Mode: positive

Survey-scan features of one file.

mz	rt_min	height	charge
249.206	10.96	2.0e4	-
324.207	10.96	1.2e4	-
198.185	10.96	1.1e4	-
268.061	10.96	8.7e3	-
1118.644	11.02	9.5e3	-
470.356	11.05	1.8e4	-
811.401	11.05	1.6e4	-
613.159	11.24	3.0e4	-
307.081	11.24	1.6e4	2
307.077	11.24	9.5e3	-
266.232	11.31	3.6e4	-
470.356	11.31	1.9e4	-
334.149	11.31	1.6e4	-
294.264	11.31	1.1e4	-
195.087	11.31	8.4e3	-
224.185	11.34	1.4e4	-
198.185	11.38	1.0e4	-
551.351	11.50	1.9e4	-
381.035	11.50	1.6e4	-
469.353	11.57	4.3e4	-
391.284	11.57	1.0e4	-
470.356	11.64	2.2e4	-
235.183	11.64	2.2e4	-
268.061	11.64	1.4e4	-
541.280	11.69	1.1e4	-
1124.679	11.76	1.1e4	-
189.018	11.76	8.8e3	-
540.946	11.80	2.9e4	-
1139.650	11.80	1.4e4	-
391.284	11.83	1.1e4	-
613.211	11.83	8.7e3	-
223.108	11.90	2.4e4	-
182.081	11.90	2.4e4	-
235.182	11.94	1.7e4	-
313.121	11.94	1.4e4	-
755.062	11.97	1.2e4	-
610.210	12.00	1.6e4	-
609.270	12.03	4.8e4	-
380.299	12.03	2.7e4	-
811.403	12.07	4.0e4	-
319.148	12.07	2.2e4	-
1232.789	12.09	5.4e4	1
304.634	12.09	1.7e4	-
380.300	12.14	4.5e4	-
132.101	12.14	3.9e4	-
1495.763	12.14	3.5e4	-
132.100	12.14	3.3e4	-
223.526	12.14	2.5e4	-
610.273	12.14	2.4e4	-
319.150	12.16	3.5e4	-
379.038	12.16	3.2e4	-
297.039	12.16	2.8e4	-
223.523	12.16	2.1e4	-
1101.617	12.19	1.5e4	-
188.018	12.22	1.2e4	-
236.183	12.24	3.5e4	-
313.116	12.24	2.8e4	-
1123.676	12.24	2.4e4	-
182.079	12.24	2.1e4	-
297.039	12.27	4.7e4	-
223.518	12.27	9.3e3	-
469.353	12.33	2.2e4	-
1146.752	12.33	1.5e4	-
379.038	12.38	3.9e4	1
753.065	12.38	1.4e4	-
551.351	12.38	1.1e4	-
189.016	12.38	1.0e4	-
236.184	12.41	3.2e4	-
470.356	12.41	2.1e4	-
540.946	12.44	2.9e4	-
405.197	12.44	9.2e3	-
164.074	12.51	3.2e4	-
174.131	12.51	3.0e4	-
384.213	12.51	2.7e4	-
613.212	12.51	1.5e4	-
173.130	12.51	1.3e4	-
384.219	12.54	3.8e4	-
1232.789	12.54	3.6e4	1
338.253	12.54	2.4e4	-
541.281	12.54	2.0e4	-
132.102	12.56	4.3e4	-
380.300	12.56	3.2e4	-
223.524	12.56	2.4e4	-
223.530	12.56	1.5e4	-
304.642	12.56	1.4e4	-
223.526	12.56	1.1e4	-
810.900	12.61	4.1e4	-
266.232	12.64	2.6e4	-
381.035	12.64	1.7e4	-
612.208	12.67	3.3e4	-
610.210	12.67	2.2e4	-
249.205	12.71	1.4e4	-
224.185	12.74	1.2e4	-
270.153	12.77	4.1e4	-
1146.753	12.77	3.2e4	-
270.150	12.77	3.1e4	-
253.127	12.77	2.6e4	-
253.124	12.77	1.2e4	-
645.131	12.80	2.3e4	-
381.035	12.80	1.8e4	-
1139.651	12.80	1.3e4	-
323.068	12.80	1.0e4	-
324.206	12.80	9.5e3	-
391.284	12.85	1.0e4	-
294.263	12.85	9.2e3	-
198.185	12.89	9.2e3	-
470.356	12.92	2.5e4	-
342.139	12.92	1.5e4	-
274.006	12.92	1.1e4	-
796.271	12.92	1.1e4	-
324.207	12.92	1.0e4	-
268.061	12.96	1.6e4	-
798.247	12.96	1.3e4	-
781.222	13.00	1.2e4	-
781.245	13.00	9.5e3	-
469.353	13.03	5.6e4	-
1147.756	13.03	2.3e4	-
249.206	13.03	1.8e4	-
380.037	13.03	9.1e3	-
381.035	13.08	1.6e4	-
469.347	13.08	8.9e3	-
391.084	13.12	1.6e4	-
308.000	13.12	8.4e3	-
470.357	13.23	3.0e4	-
381.035	13.23	1.8e4	-
382.029	13.23	1.3e4	-
379.039	13.26	3.4e4	-
274.006	13.32	9.5e3	-
236.184	13.35	4.0e4	-
268.061	13.39	1.6e4	-
294.264	13.39	1.3e4	-
540.612	13.42	4.6e4	3
224.186	13.46	1.2e4	-
274.006	13.50	9.2e3	-
1148.759	13.50	8.9e3	-
508.148	13.55	2.8e4	1
489.159	13.55	1.7e4	-
471.149	13.55	1.7e4	-
506.186	13.55	1.4e4	-
198.185	13.58	1.1e4	-
320.133	13.66	1.9e4	-
489.160	13.66	1.7e4	-
224.185	13.66	1.2e4	-
360.132	13.69	2.3e4	-
274.006	13.69	1.0e4	-
644.265	13.73	3.3e4	-
391.284	13.73	1.3e4	-
328.160	13.81	3.0e4	-
337.160	13.81	1.5e4	-
668.240	13.81	1.2e4	-
382.028	13.85	1.6e4	-
247.129	13.88	1.7e4	-
610.296	13.88	1.4e4	-
188.016	13.88	1.2e4	-
308.000	13.88	1.1e4	-
508.148	13.92	2.5e4	-
381.035	13.92	2.1e4	-
188.019	13.92	1.1e4	-
812.420	13.92	1.1e4	-
268.061	13.95	9.8e3	-
324.207	13.95	9.6e3	-
380.037	13.95	9.6e3	-
189.017	13.95	8.5e3	-
249.206	14.00	2.0e4	-
610.274	14.00	1.5e4	-
310.077	14.00	1.5e4	-
391.284	14.04	9.0e3	-
381.035	14.07	1.9e4	-
267.097	14.07	1.6e4	-
274.006	14.07	9.8e3	-
308.000	14.11	1.2e4	-
328.088	14.14	3.8e4	-
310.077	14.14	2.6e4	-
442.098	14.14	1.9e4	-
519.170	14.14	1.6e4	-
328.086	14.14	1.3e4	-
294.264	14.14	8.9e3	-
489.160	14.18	4.7e4	1
236.184	14.18	4.3e4	-
382.029	14.18	1.4e4	-
198.185	14.18	1.3e4	-
365.191	14.18	1.1e4	-
224.185	14.23	1.4e4	-
337.160	14.23	1.3e4	-
324.206	14.23	1.0e4	-
698.249	14.27	1.5e4	-
541.281	14.27	1.3e4	-
522.181	14.33	4.0e4	-
320.134	14.33	3.7e4	-
235.183	14.33	2.8e4	-
188.019	14.33	1.3e4	-
380.037	14.33	1.1e4	-
391.284	14.33	9.6e3	-
337.160	14.37	4.8e4	-
365.192	14.37	2.2e4	-
413.199	14.40	1.9e4	-
309.997	14.40	1.2e4	-
236.184	14.48	3.9e4	-
428.186	14.48	2.8e4	-
1124.680	14.48	2.6e4	1
